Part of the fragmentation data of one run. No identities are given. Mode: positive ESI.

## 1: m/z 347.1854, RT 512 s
{81.0705, 45}
{84.0815, 40}
{93.0705, 40}
{95.0498, 21}
{95.0861, 34}
{105.0703, 37}
{107.0860, 40}
{109.0650, 27}
{109.1017, 24}
{119.0856, 27}
{121.0650, 23}
{121.1015, 25}
{131.0858, 32}
{133.1014, 32}
{135.0806, 24}
{145.1013, 31}
{157.1012, 38}
{159.0807, 24}
{159.1171, 24}
{171.1170, 27}
{173.0965, 26}
{183.1168, 23}
{185.1329, 22}
{195.1172, 23}
{213.1272, 22}
{227.1062, 23}
{241.1221, 27}
{241.1592, 28}
{255.1377, 24}
{269.1540, 37}
{283.1697, 36}
{287.1646, 36}
{301.1805, 37}
{311.1646, 28}
{329.1752, 72}
{347.1854, 100}

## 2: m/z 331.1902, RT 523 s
{81.0705, 62}
{84.0814, 47}
{93.0704, 28}
{95.0496, 20}
{95.0860, 34}
{105.0702, 29}
{107.0858, 27}
{109.1015, 21}
{119.0858, 33}
{121.1014, 23}
{131.0858, 20}
{133.1012, 29}
{135.0802, 19}
{135.1170, 18}
{143.0855, 18}
{145.1012, 21}
{147.1167, 22}
{157.1010, 28}
{161.0961, 23}
{169.1011, 19}
{171.1167, 22}
{173.0962, 18}
{183.1168, 22}
{187.1121, 20}
{189.0906, 22}
{197.1319, 18}
{229.1214, 20}
{253.1225, 18}
{271.1330, 20}
{271.1692, 32}
{285.1848, 30}
{295.1693, 21}
{299.1648, 23}
{313.1432, 20}
{313.1797, 49}
{331.1905, 100}

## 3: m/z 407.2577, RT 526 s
{79.0548, 16}
{81.0705, 38}
{93.0704, 36}
{95.0497, 28}
{95.0860, 29}
{105.0702, 33}
{107.0859, 38}
{109.0652, 27}
{109.1015, 23}
{119.0858, 33}
{121.0651, 20}
{121.1016, 21}
{123.0811, 20}
{131.0853, 25}
{133.1016, 24}
{135.0803, 21}
{143.0855, 23}
{145.1012, 36}
{147.0807, 20}
{151.0755, 26}
{157.1012, 29}
{159.0804, 16}
{159.1172, 26}
{161.0963, 30}
{165.0915, 15}
{171.1165, 25}
{175.1122, 15}
{177.0911, 16}
{183.1171, 17}
{199.1127, 20}
{209.1330, 20}
{227.1432, 17}
{329.1760, 18}
{372.1872, 16}
{389.1928, 15}
{407.2574, 100}

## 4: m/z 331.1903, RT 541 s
{79.0548, 13}
{81.0705, 38}
{84.0813, 26}
{91.0547, 15}
{93.0704, 17}
{95.0860, 24}
{98.0968, 13}
{105.0704, 19}
{107.0859, 28}
{119.0858, 19}
{121.1014, 15}
{123.0807, 11}
{131.0857, 15}
{133.1013, 17}
{143.0856, 15}
{145.1013, 14}
{151.0755, 27}
{157.1012, 15}
{159.1168, 15}
{161.0962, 14}
{169.1010, 17}
{171.1167, 18}
{173.0961, 12}
{183.1169, 16}
{187.1118, 13}
{189.1273, 12}
{197.1326, 13}
{211.1126, 14}
{229.1224, 23}
{253.1579, 13}
{257.1178, 14}
{271.1693, 14}
{285.1853, 20}
{295.2279, 11}
{313.1802, 29}
{331.1907, 100}

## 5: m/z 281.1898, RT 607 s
{81.0706, 28}
{91.0547, 17}
{93.0704, 18}
{95.0861, 26}
{105.0703, 44}
{107.0859, 31}
{109.1015, 22}
{119.0858, 59}
{121.1014, 21}
{128.0623, 24}
{131.0857, 27}
{133.1013, 53}
{137.0598, 51}
{143.0856, 67}
{145.1012, 24}
{147.1171, 19}
{156.0935, 27}
{157.1013, 40}
{159.0806, 42}
{159.1169, 27}
{161.0962, 35}
{169.1013, 20}
{171.1169, 55}
{184.1250, 18}
{185.1327, 19}
{189.1273, 21}
{197.1315, 23}
{199.1483, 33}
{207.1175, 21}
{221.1335, 24}
{223.1483, 25}
{225.1286, 17}
{249.1469, 22}
{263.1805, 20}
{267.1593, 18}
{281.1879, 100}

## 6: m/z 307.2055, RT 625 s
{79.0549, 35}
{81.0705, 47}
{91.0547, 33}
{93.0704, 41}
{95.0497, 62}
{95.0861, 28}
{97.0653, 32}
{105.0703, 59}
{107.0860, 40}
{109.0654, 23}
{109.1015, 22}
{119.0858, 72}
{121.1014, 33}
{131.0857, 45}
{133.1013, 100}
{143.0856, 61}
{145.1012, 52}
{156.0934, 24}
{157.1013, 62}
{159.1169, 44}
{169.1012, 51}
{171.1168, 43}
{173.1326, 42}
{181.1010, 22}
{182.1091, 43}
{183.1170, 51}
{193.1012, 21}
{195.1172, 29}
{197.1327, 60}
{207.1171, 28}
{209.1326, 34}
{211.1483, 29}
{221.1328, 36}
{223.1481, 28}
{263.1798, 23}
{307.2033, 59}

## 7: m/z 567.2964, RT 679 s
{81.0705, 8}
{87.0919, 8}
{95.0501, 9}
{105.0705, 6}
{123.1181, 7}
{133.1023, 6}
{145.1008, 7}
{149.0973, 6}
{157.1015, 7}
{237.1121, 17}
{286.9197, 6}
{293.1757, 7}
{535.2706, 12}
{567.2958, 100}

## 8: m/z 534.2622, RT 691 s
{79.0552, 1}
{81.0704, 1}
{83.0862, 1}
{89.0600, 1}
{95.0862, 2}
{133.1013, 2}
{135.1167, 1}
{153.0406, 1}
{172.1203, 1}
{433.2390, 18}
{434.2464, 2}
{447.2162, 13}
{461.2333, 46}
{462.2386, 5}
{476.7243, 1}
{519.2375, 8}
{534.2623, 100}

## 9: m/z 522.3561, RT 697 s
{81.0704, 3}
{83.0862, 2}
{95.0859, 3}
{104.1076, 3}
{109.1016, 2}
{131.0339, 2}
{160.0968, 13}
{232.1539, 7}
{331.2386, 6}
{486.3793, 94}
{522.3560, 100}

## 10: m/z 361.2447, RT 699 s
{85.1017, 2}
{102.9527, 1}
{104.9684, 13}
{122.9788, 10}
{145.9947, 1}
{361.2448, 100}

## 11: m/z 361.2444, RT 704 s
{85.1018, 2}
{100.9372, 1}
{102.9527, 2}
{104.9684, 15}
{122.9788, 11}
{361.2447, 100}

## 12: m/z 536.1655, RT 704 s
{91.0580, 14}
{149.0450, 20}
{167.0556, 26}
{221.0836, 3}
{223.0636, 4}
{225.0431, 5}
{239.0951, 7}
{281.0511, 15}
{283.0309, 8}
{299.0618, 100}
{344.9768, 15}
{359.0288, 8}
{415.0370, 11}
{503.1049, 3}

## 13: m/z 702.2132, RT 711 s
{75.0267, 3}
{91.0579, 100}
{93.0372, 4}
{114.0737, 4}
{149.0449, 21}
{167.0555, 28}
{223.0637, 48}
{225.0430, 44}
{227.0222, 12}
{239.0948, 4}
{266.9984, 4}
{268.9783, 23}
{281.0510, 12}
{283.0302, 8}
{285.0096, 77}
{297.0825, 8}
{299.0617, 82}
{303.0202, 11}
{324.9863, 6}
{341.0175, 8}
{342.9972, 8}
{344.9762, 2}
{355.0700, 98}
{359.0284, 75}
{371.1012, 22}
{373.0803, 12}
{429.0888, 27}
{445.1192, 5}

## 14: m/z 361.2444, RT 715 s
{85.1017, 2}
{91.0548, 1}
{102.9528, 3}
{104.9684, 18}
{120.9631, 1}
{122.9788, 14}
{145.9945, 1}
{249.1278, 1}
{346.0535, 1}
{361.2445, 100}

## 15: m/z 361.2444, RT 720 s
{85.1018, 2}
{102.9527, 2}
{104.9684, 11}
{120.9626, 1}
{122.9787, 10}
{361.2447, 100}

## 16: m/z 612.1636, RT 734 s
{91.0580, 12}
{223.0639, 32}
{225.0430, 27}
{227.0225, 6}
{268.9786, 4}
{281.0512, 15}
{283.0299, 7}
{285.0099, 16}
{297.0826, 12}
{299.0618, 100}
{303.0213, 3}
{355.0702, 48}
{371.1011, 3}
{373.0808, 5}

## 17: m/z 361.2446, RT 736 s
{85.1019, 2}
{102.9529, 2}
{104.9685, 12}
{122.9789, 11}
{346.0561, 1}
{361.2447, 100}

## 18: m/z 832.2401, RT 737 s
{91.0580, 56}
{93.0370, 3}
{149.0448, 21}
{167.0555, 35}
{209.1746, 3}
{221.0846, 20}
{225.0431, 27}
{227.0224, 7}
{239.0950, 56}
{267.0005, 3}
{268.9779, 12}
{281.0529, 12}
{283.0300, 7}
{285.0099, 44}
{299.0618, 92}
{299.0896, 3}
{303.0217, 7}
{315.9415, 3}
{344.9776, 14}
{355.0699, 100}
{359.0294, 30}
{373.0797, 16}
{415.0381, 13}
{418.9975, 8}
{429.0890, 5}
{446.2108, 4}
{537.7769, 3}
{711.5780, 4}

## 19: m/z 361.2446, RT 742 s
{85.1017, 2}
{91.0548, 1}
{91.0997, 1}
{102.9526, 1}
{104.9684, 13}
{122.9788, 11}
{129.0185, 1}
{361.2447, 100}

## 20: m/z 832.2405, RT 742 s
{75.0267, 4}
{91.0580, 65}
{149.0452, 23}
{167.0555, 31}
{171.1198, 3}
{221.0847, 23}
{225.0428, 19}
{227.0231, 5}
{239.0952, 50}
{268.9797, 13}
{281.0515, 13}
{283.0312, 6}
{285.0100, 41}
{299.0619, 89}
{303.0195, 6}
{344.9763, 14}
{355.0699, 100}
{359.0282, 31}
{373.0784, 13}
{375.8912, 3}
{415.0365, 5}
{418.9948, 6}
{429.0885, 10}
{447.3439, 3}
{503.1048, 4}
{614.3152, 4}
{828.4430, 3}

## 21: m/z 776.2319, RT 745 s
{75.0268, 3}
{91.0579, 78}
{93.0373, 3}
{114.0737, 3}
{149.0450, 20}
{167.0554, 25}
{221.0843, 3}
{223.0637, 34}
{225.0430, 33}
{227.0223, 9}
{239.0947, 6}
{266.9982, 4}
{268.9783, 19}
{281.0511, 16}
{283.0302, 8}
{285.0096, 70}
{297.0826, 7}
{299.0617, 95}
{303.0203, 12}
{324.9867, 5}
{341.0177, 8}
{342.9969, 7}
{344.9766, 7}
{355.0700, 100}
{359.0284, 66}
{371.1013, 23}
{373.0804, 12}
{415.0381, 5}
{429.0888, 21}
{445.1184, 4}
{503.1080, 2}

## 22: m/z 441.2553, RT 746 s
{173.0961, 3}
{203.1069, 10}
{209.0728, 3}
{219.1743, 3}
{259.1693, 100}
{329.1297, 2}
{359.1768, 3}
{373.1928, 5}
{385.1914, 8}
{441.2554, 50}

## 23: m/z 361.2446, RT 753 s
{85.1016, 2}
{102.9526, 2}
{104.9685, 14}
{122.9788, 11}
{145.9942, 1}
{173.1144, 1}
{227.9338, 1}
{314.9854, 1}
{361.2447, 100}

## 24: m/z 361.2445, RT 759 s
{85.1017, 2}
{93.0707, 1}
{102.9526, 1}
{104.9685, 12}
{122.9788, 10}
{346.0576, 1}
{361.2447, 100}

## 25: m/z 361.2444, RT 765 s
{85.1016, 2}
{100.9364, 1}
{102.9527, 2}
{104.9684, 17}
{105.0257, 1}
{122.9788, 11}
{346.0550, 1}
{361.2445, 100}

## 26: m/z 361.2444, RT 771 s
{85.1016, 2}
{102.9530, 1}
{104.9684, 11}
{122.9789, 10}
{236.1749, 1}
{268.1437, 1}
{361.2448, 100}

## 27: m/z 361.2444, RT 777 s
{85.1016, 3}
{102.9527, 2}
{104.9685, 14}
{122.9788, 12}
{346.0582, 1}
{350.9278, 1}
{361.2447, 100}

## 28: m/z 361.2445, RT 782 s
{85.1017, 2}
{102.9526, 2}
{104.9684, 13}
{122.9788, 11}
{308.8029, 1}
{361.2445, 100}

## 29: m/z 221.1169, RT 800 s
{90.9772, 60}
{91.0549, 5}
{99.0448, 3}
{105.0704, 7}
{107.0859, 3}
{109.0290, 4}
{116.8380, 3}
{119.0860, 11}
{121.0655, 4}
{123.0807, 4}
{131.0852, 4}
{133.0651, 4}
{133.1016, 12}
{137.0598, 22}
{137.0962, 4}
{143.0841, 4}
{147.0806, 5}
{147.1173, 5}
{157.1010, 4}
{161.0598, 5}
{161.0961, 100}
{161.1327, 6}
{163.0764, 6}
{165.0548, 83}
{175.0755, 4}
{175.1117, 32}
{175.1480, 5}
{176.1065, 5}
{179.1068, 66}
{193.1225, 8}
{203.0712, 7}
{203.1066, 24}
{221.1163, 89}

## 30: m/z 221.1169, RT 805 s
{83.0499, 4}
{85.0292, 5}
{90.9772, 58}
{95.0861, 4}
{105.0704, 10}
{109.0654, 5}
{109.1018, 5}
{111.0449, 6}
{119.0860, 6}
{121.0651, 6}
{121.1013, 6}
{123.0806, 6}
{133.1015, 19}
{137.0596, 22}
{137.0960, 7}
{147.0803, 8}
{147.1167, 11}
{149.1897, 4}
{151.0754, 5}
{157.1012, 5}
{161.0602, 4}
{161.0961, 100}
{161.1328, 7}
{163.0761, 5}
{165.0547, 77}
{173.0638, 4}
{175.0754, 5}
{175.1114, 39}
{179.0691, 4}
{179.1068, 64}
{193.1228, 11}
{198.2505, 4}
{203.0699, 5}
{203.1061, 27}
{211.2123, 4}
{221.1160, 95}

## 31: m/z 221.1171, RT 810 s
{83.0497, 6}
{85.0286, 5}
{90.9771, 54}
{91.0549, 5}
{93.0705, 9}
{105.0703, 12}
{107.0863, 4}
{109.0656, 6}
{119.0861, 8}
{121.1016, 5}
{125.0596, 5}
{133.1011, 17}
{135.0810, 5}
{137.0599, 26}
{137.0963, 4}
{145.1008, 4}
{147.0438, 4}
{147.0807, 8}
{147.1168, 10}
{151.0757, 6}
{151.1121, 5}
{157.1016, 6}
{161.0600, 4}
{161.0961, 100}
{161.1322, 6}
{163.0757, 4}
{165.0548, 69}
{165.0906, 4}
{175.0754, 5}
{175.1116, 37}
{175.1487, 5}
{179.1068, 65}
{193.1230, 10}
{203.0698, 5}
{203.1063, 31}
{221.1158, 87}

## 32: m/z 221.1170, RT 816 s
{81.0709, 4}
{83.0501, 5}
{85.0289, 6}
{90.9772, 46}
{91.0549, 6}
{95.0863, 5}
{105.0704, 12}
{107.0864, 5}
{119.0859, 12}
{123.0808, 4}
{133.0658, 5}
{133.1015, 14}
{135.0813, 5}
{137.0597, 21}
{137.0961, 7}
{146.0727, 5}
{147.0809, 8}
{147.1170, 12}
{151.0753, 4}
{151.1120, 6}
{157.1011, 5}
{161.0598, 6}
{161.0961, 100}
{161.1318, 7}
{163.0748, 4}
{165.0547, 67}
{175.0753, 10}
{175.1118, 33}
{176.1053, 4}
{179.1067, 55}
{185.0962, 4}
{193.1223, 9}
{193.1569, 4}
{203.1062, 28}
{203.1450, 6}
{221.1158, 95}

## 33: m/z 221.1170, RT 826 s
{81.0704, 6}
{83.0500, 7}
{90.9771, 52}
{93.0705, 5}
{95.0503, 4}
{95.0861, 5}
{105.0703, 15}
{107.0864, 7}
{109.1017, 5}
{111.0806, 5}
{119.0862, 12}
{121.0651, 5}
{121.1022, 7}
{123.0809, 5}
{131.0860, 6}
{133.0649, 7}
{133.1012, 19}
{137.0598, 22}
{137.0958, 5}
{143.0859, 5}
{147.0809, 13}
{147.1172, 9}
{151.0759, 5}
{157.1018, 8}
{161.0962, 100}
{161.1334, 8}
{165.0547, 64}
{175.0763, 9}
{175.1120, 41}
{175.1479, 6}
{179.1068, 60}
{193.1234, 6}
{203.0713, 5}
{203.1056, 23}
{203.1439, 5}
{221.1159, 96}

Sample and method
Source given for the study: environmental samples
Instrument: Q Exactive
Study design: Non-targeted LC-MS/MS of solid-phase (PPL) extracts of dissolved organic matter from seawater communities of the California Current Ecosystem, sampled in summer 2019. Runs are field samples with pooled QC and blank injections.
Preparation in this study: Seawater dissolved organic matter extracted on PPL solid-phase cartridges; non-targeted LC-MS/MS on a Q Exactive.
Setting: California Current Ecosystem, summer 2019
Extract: PPL solid-phase extraction
Material: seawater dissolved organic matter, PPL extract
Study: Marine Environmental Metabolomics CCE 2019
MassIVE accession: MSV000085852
